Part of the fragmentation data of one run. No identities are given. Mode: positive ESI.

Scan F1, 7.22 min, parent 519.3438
89.0621 (4);
375.2120 (2);
516.3360 (11);
516.8364 (8);
517.3813 (53);
519.3445 (100)

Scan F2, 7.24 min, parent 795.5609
792.6126 (1);
793.5461 (1);
795.5608 (100)

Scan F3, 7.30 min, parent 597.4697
85.1021 (8);
89.0625 (43);
113.1370 (9);
133.0885 (100);
149.0636 (12);
163.0782 (13);
177.1170 (33);
221.1431 (8);
233.0844 (28);
381.1026 (35);
384.2545 (7);
479.1805 (23);
595.3903 (29);
595.8696 (9)

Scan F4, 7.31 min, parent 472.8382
89.0631 (36);
133.0895 (100);
154.0884 (26);
221.1447 (32);
318.2136 (25);
450.2954 (25);
470.3069 (41);
471.3148 (33)

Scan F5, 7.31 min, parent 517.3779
89.0625 (1);
133.0900 (1);
144.0819 (1);
175.0951 (1);
177.1136 (1);
333.1976 (1);
514.3226 (1);
514.8209 (1);
515.2430 (1);
515.3247 (1);
515.8352 (1);
517.3818 (100)

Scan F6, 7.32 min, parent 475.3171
472.3086 (6);
473.3558 (100);
475.3162 (25)

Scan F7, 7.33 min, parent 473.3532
87.0478 (1);
89.0626 (1);
133.0885 (1);
154.0886 (1);
289.1676 (1);
450.2846 (1);
450.8003 (1);
471.3387 (1);
473.3553 (100)

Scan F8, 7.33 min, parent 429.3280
73.0301 (1);
89.0627 (1);
133.0893 (1);
149.0611 (1);
197.0146 (1);
251.0842 (1);
277.1052 (1);
377.2220 (1);
406.2624 (1);
406.7712 (1);
429.3279 (100)

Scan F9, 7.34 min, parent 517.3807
89.0601 (1);
133.0891 (1);
144.0789 (1);
177.1182 (1);
301.2139 (1);
333.1910 (1);
514.3172 (1);
514.8229 (2);
515.3622 (2);
517.3824 (100)

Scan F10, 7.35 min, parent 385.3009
207.0591 (3);
233.0752 (2);
251.0859 (2);
277.1024 (2);
293.1548 (2);
362.2390 (2);
365.1572 (2);
385.3004 (100)

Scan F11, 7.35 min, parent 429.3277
89.0630 (1);
133.0891 (1);
277.1047 (2);
321.1314 (1);
406.2700 (1);
427.3713 (1);
429.3283 (100)

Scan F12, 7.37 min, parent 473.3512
89.0624 (2);
133.0881 (3);
177.1203 (1);
251.0575 (1);
277.1047 (1);
471.3449 (1);
473.3553 (100)

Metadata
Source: Homo sapiens
Acquired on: maXis
Preparation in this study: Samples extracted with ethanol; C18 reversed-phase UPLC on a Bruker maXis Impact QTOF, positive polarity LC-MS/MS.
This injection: material: skin swab; method: C18 RP-UPLC maXis Impact positive mode; clinical group: healthy late preterm infant
Keywords: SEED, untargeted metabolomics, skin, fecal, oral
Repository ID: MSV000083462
